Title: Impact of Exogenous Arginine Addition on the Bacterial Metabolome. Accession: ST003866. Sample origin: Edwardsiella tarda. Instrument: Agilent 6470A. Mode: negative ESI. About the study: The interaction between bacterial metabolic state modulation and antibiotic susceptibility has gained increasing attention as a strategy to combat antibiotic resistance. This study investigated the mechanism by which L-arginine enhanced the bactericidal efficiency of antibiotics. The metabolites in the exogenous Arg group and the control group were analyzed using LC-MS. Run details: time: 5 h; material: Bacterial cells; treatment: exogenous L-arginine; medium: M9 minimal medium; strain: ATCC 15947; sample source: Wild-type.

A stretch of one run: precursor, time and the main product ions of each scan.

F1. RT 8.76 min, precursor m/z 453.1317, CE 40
mz,intensity
78.9578,29
80.9621,8
112.9845,18
140.0107,7
142.0152,4
152.9948,3
180.9720,4
196.0373,8
197.0412,5
198.0421,9
218.2557,5
225.1854,3
228.2046,3
248.9606,7
253.2173,48
254.2208,100
255.2237,79
256.2261,53

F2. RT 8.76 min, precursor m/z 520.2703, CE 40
mz,intensity
78.9578,53
112.9844,15
123.0943,3
140.0113,4
146.9966,3
152.9949,46
189.1098,2
196.0379,11
198.0432,3
218.0829,8
218.1246,8
224.8256,3
227.1758,4
227.1809,2
227.2014,100
248.9600,6
253.2171,67
254.2206,38
255.2235,49
292.0591,23
450.2655,10
451.2700,4
452.2686,89
520.2654,55

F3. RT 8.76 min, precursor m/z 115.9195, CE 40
mz,intensity
99.9247,31
100.9247,1
115.9198,100

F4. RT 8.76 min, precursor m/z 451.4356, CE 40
mz,intensity
78.9579,17
140.0107,5
196.0374,9
197.0411,3
253.2173,36
254.2208,100
255.2234,5

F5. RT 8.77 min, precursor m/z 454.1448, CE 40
mz,intensity
78.9578,12
152.9949,27
227.0324,4
227.2015,100
254.2204,4
255.2238,3
256.2260,3

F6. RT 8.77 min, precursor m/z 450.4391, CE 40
mz,intensity
78.9578,12
140.0106,4
196.0372,9
253.2174,100
254.2204,7

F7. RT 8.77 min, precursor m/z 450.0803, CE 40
mz,intensity
78.9579,13
140.0107,4
196.0374,9
214.0480,2
253.2173,100
254.2206,5

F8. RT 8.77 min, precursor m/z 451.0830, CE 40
mz,intensity
50.0290,2
78.9579,17
140.0107,5
196.0374,11
214.0479,3
253.2175,100
254.2206,54

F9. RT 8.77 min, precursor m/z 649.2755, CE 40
mz,intensity
78.9578,100
96.9684,11
152.9950,68
171.0056,40
176.8298,5
218.0813,48
218.1086,16
267.2313,9
311.9511,6
421.2353,15
649.2786,38

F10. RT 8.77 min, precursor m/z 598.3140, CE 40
mz,intensity
78.9577,37
152.9949,48
217.7642,19
224.8336,7
227.2013,10
253.2172,100
450.2635,34

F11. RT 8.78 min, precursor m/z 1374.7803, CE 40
mz,intensity
103.1414,5
196.0368,9
249.9469,4
253.2172,100
414.3243,5
450.2630,49
455.6801,5
583.6862,6
694.0717,6
814.6217,6
923.5181,41

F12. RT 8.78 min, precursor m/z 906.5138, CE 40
mz,intensity
78.9578,13
152.9947,26
195.1470,5
227.2011,100
274.1477,5
351.7062,5
455.2414,91
716.6877,5
